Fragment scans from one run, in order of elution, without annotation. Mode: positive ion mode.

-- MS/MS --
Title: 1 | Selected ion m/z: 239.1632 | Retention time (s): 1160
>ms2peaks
123.005 : 45;
125.096 : 24;
137.131 : 25;
151.036 : 66;
151.057 : 58;
165.012 : 86;
169.040 : 27;
179.069 : 28;
183.073 : 54;
193.039 : 151;
193.053 : 113;
197.073 : 130;
219.140 : 128;
219.159 : 70;
221.090 : 109;
221.115 : 31;
221.156 : 356;
239.160 : 999

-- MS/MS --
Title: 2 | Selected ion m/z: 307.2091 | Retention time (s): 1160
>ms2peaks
91.057 : 63;
217.140 : 912;
219.156 : 999;
245.170 : 163;
247.187 : 205;
263.143 : 69;
265.196 : 513;
289.213 : 59;
291.189 : 69;
307.209 : 950

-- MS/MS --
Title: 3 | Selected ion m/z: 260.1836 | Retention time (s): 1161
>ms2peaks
149.081 : 44;
217.141 : 999;
219.155 : 887;
260.183 : 183

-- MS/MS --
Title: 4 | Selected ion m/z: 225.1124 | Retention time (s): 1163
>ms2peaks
55.021 : 42;
81.072 : 53;
105.033 : 37;
123.115 : 38;
139.977 : 50;
147.049 : 31;
147.082 : 149;
147.119 : 45;
151.033 : 37;
179.029 : 61;
179.064 : 93;
179.174 : 47;
183.958 : 85;
189.160 : 60;
207.079 : 43;
207.137 : 58;
209.027 : 162;
225.111 : 999

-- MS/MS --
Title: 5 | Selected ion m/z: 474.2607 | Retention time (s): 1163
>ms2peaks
60.057 : 999;
346.155 : 102

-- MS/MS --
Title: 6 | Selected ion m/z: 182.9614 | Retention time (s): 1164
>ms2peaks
80.995 : 139;
95.089 : 64;
97.961 : 98;
97.972 : 229;
98.988 : 294;
105.034 : 325;
127.016 : 321;
127.035 : 74;
137.965 : 616;
138.968 : 269;
141.934 : 548;
141.959 : 999;
141.979 : 79;
155.044 : 341;
155.064 : 462;
165.064 : 113;
165.129 : 85;
182.960 : 461

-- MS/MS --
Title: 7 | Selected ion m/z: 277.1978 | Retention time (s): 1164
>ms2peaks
75.028 : 57;
117.072 : 322;
145.106 : 41;
149.077 : 53;
213.109 : 49;
217.142 : 999;
219.154 : 553;
235.179 : 43;
277.199 : 769

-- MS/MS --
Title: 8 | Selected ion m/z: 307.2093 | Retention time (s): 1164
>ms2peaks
217.140 : 999;
219.045 : 47;
219.156 : 855;
245.169 : 182;
247.184 : 229;
263.152 : 43;
265.196 : 601;
291.176 : 45;
307.207 : 863

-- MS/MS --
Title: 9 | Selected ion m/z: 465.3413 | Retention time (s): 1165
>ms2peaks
57.037 : 417;
59.053 : 237;
81.070 : 57;
99.082 : 307;
99.089 : 42;
115.071 : 68;
117.086 : 46;
117.091 : 103;
157.123 : 999;
205.196 : 91;
411.807 : 129;
419.245 : 131

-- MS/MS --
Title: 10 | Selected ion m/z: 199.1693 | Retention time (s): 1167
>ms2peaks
55.059 : 55;
69.073 : 310;
111.042 : 46;
111.117 : 999;
126.968 : 66;
153.115 : 73;
157.069 : 74;
157.970 : 92;
157.978 : 92;
171.078 : 173;
199.168 : 683

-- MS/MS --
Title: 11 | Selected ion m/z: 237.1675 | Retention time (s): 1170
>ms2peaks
91.056 : 47;
217.140 : 869;
219.158 : 999

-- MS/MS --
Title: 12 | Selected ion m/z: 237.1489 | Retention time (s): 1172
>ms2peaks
217.140 : 794;
219.156 : 999;
237.146 : 291

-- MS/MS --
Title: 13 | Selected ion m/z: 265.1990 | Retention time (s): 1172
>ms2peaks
217.139 : 999;
219.093 : 52;
219.156 : 894;
245.170 : 241;
247.187 : 201

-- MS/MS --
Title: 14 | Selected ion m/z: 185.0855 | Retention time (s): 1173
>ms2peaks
98.962 : 66;
99.969 : 115;
106.037 : 54;
107.040 : 48;
114.956 : 205;
115.963 : 95;
139.988 : 75;
140.995 : 96;
143.959 : 999;
149.133 : 64;
167.145 : 87;
185.086 : 725

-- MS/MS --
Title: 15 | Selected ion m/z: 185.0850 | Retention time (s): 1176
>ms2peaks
98.962 : 42;
99.970 : 111;
106.037 : 54;
107.041 : 50;
114.956 : 192;
115.964 : 138;
139.963 : 43;
139.989 : 66;
140.994 : 79;
143.959 : 999;
149.132 : 66;
167.141 : 89;
185.086 : 659

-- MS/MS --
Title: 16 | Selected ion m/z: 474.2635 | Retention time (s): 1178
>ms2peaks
60.058 : 287;
88.081 : 47;
120.060 : 172;
121.058 : 214;
122.057 : 999;
148.072 : 218;
204.135 : 888;
215.083 : 145;
265.123 : 61;
298.036 : 65;
369.147 : 48;
392.140 : 50

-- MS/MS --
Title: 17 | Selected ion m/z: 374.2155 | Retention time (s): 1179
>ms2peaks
73.048 : 40;
87.043 : 43;
124.113 : 114;
160.097 : 254;
256.153 : 220;
268.005 : 99;
268.993 : 142;
269.995 : 236;
270.012 : 66;
282.014 : 47;
282.045 : 31;
288.182 : 210;
312.142 : 49;
356.069 : 114;
357.068 : 93;
358.071 : 664;
358.098 : 85;
374.220 : 999

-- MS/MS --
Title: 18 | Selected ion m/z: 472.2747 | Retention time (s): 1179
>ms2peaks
120.057 : 316;
123.114 : 16;
146.074 : 43;
202.133 : 185;
215.094 : 18;
413.069 : 15;
472.274 : 999

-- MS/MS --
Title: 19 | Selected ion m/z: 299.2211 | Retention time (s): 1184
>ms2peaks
105.033 : 47;
129.056 : 107;
130.936 : 63;
186.999 : 251;
197.188 : 114;
211.169 : 62;
243.061 : 75;
245.225 : 99;
253.203 : 87;
257.244 : 167;
263.199 : 142;
263.235 : 80;
267.011 : 64;
281.050 : 165;
281.212 : 521;
281.247 : 263;
283.050 : 999;
299.218 : 883

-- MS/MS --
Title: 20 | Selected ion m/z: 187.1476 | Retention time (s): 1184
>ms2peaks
97.972 : 26;
98.975 : 90;
101.966 : 50;
116.951 : 103;
117.959 : 26;
128.951 : 151;
133.104 : 31;
140.961 : 32;
140.989 : 73;
141.959 : 277;
141.982 : 32;
145.098 : 68;
145.955 : 331;
155.109 : 36;
159.121 : 29;
169.120 : 34;
171.970 : 46;
187.147 : 999

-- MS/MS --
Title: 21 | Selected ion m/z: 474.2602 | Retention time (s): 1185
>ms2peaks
60.058 : 999;
123.113 : 115;
123.119 : 102;
133.063 : 159;
150.064 : 85;
365.148 : 132;
474.254 : 276

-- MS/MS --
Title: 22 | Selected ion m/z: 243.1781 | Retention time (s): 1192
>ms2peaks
71.088 : 49;
73.048 : 68;
81.073 : 29;
95.088 : 27;
103.074 : 38;
113.062 : 35;
143.955 : 22;
155.126 : 313;
159.114 : 23;
160.979 : 30;
179.172 : 25;
199.172 : 26;
201.165 : 376;
201.996 : 53;
207.168 : 94;
225.171 : 52;
225.190 : 84;
243.178 : 999

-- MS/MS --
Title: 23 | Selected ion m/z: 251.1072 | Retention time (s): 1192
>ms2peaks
75.029 : 48;
121.027 : 236;
129.070 : 56;
139.039 : 999;
149.022 : 270;
163.073 : 46;
173.056 : 79;
177.055 : 176;
183.070 : 53;
195.102 : 94;
205.100 : 611;
217.135 : 49;
219.157 : 62;
223.110 : 245;
232.946 : 46;
233.097 : 55;
233.134 : 603;
251.108 : 841

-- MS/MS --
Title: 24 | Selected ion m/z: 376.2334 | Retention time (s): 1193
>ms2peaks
55.020 : 70;
113.060 : 999;
171.098 : 144;
193.969 : 58;
229.149 : 48;
302.176 : 73;
323.024 : 415;
337.062 : 58;
358.186 : 99

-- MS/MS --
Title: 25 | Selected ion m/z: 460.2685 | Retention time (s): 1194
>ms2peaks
119.085 : 999;
133.061 : 63;
135.079 : 369;
147.064 : 66;
239.056 : 56;
281.136 : 176;
415.188 : 205;
415.216 : 933;
415.242 : 185;
460.269 : 88

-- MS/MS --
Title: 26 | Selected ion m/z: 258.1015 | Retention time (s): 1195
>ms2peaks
105.031 : 128;
135.081 : 789;
136.090 : 218;
158.979 : 157;
160.048 : 419;
161.048 : 118;
166.150 : 120;
177.097 : 83;
211.008 : 90;
212.014 : 70;
213.003 : 136;
227.083 : 999;
230.113 : 189;
233.048 : 95;
239.024 : 144;
240.201 : 241;
254.026 : 50;
258.104 : 310

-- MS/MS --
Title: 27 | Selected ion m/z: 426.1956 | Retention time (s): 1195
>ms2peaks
57.076 : 43;
119.084 : 116;
133.089 : 62;
135.082 : 173;
136.039 : 151;
139.017 : 40;
158.051 : 999;
169.029 : 55;
219.096 : 50;
225.089 : 890;
239.148 : 61;
241.060 : 118;
292.123 : 320;
315.094 : 135;
359.154 : 171;
363.120 : 65;
375.118 : 55;
409.316 : 177

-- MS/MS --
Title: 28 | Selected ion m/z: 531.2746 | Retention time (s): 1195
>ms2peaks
119.085 : 999;
133.064 : 229;
135.079 : 56;
151.074 : 45;
235.158 : 70;
237.169 : 42;
243.109 : 64;
263.127 : 203;
277.117 : 53;
351.113 : 64;
397.199 : 55;
397.219 : 41;
411.177 : 65

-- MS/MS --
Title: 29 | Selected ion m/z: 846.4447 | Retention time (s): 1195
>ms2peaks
119.086 : 639;
135.080 : 223;
281.138 : 282;
295.116 : 42;
415.212 : 999

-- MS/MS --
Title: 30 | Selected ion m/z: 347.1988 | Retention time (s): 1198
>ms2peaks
135.080 : 142;
155.106 : 582;
174.131 : 340;
175.089 : 168;
183.089 : 118;
189.130 : 589;
204.090 : 244;
223.063 : 157;
225.090 : 187;
225.097 : 138;
229.094 : 999;
251.092 : 125;
275.203 : 348;
279.096 : 314;
280.104 : 198;
293.218 : 591;
301.138 : 387;
329.244 : 159

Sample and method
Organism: Aspergillus sydowii
Instrument: TripleTOF 5600
Method: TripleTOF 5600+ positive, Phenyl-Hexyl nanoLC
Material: culture supernatant
Time: 4 days
Strain: EXF-12860
Treatment: 5.13 M NaCl
Project: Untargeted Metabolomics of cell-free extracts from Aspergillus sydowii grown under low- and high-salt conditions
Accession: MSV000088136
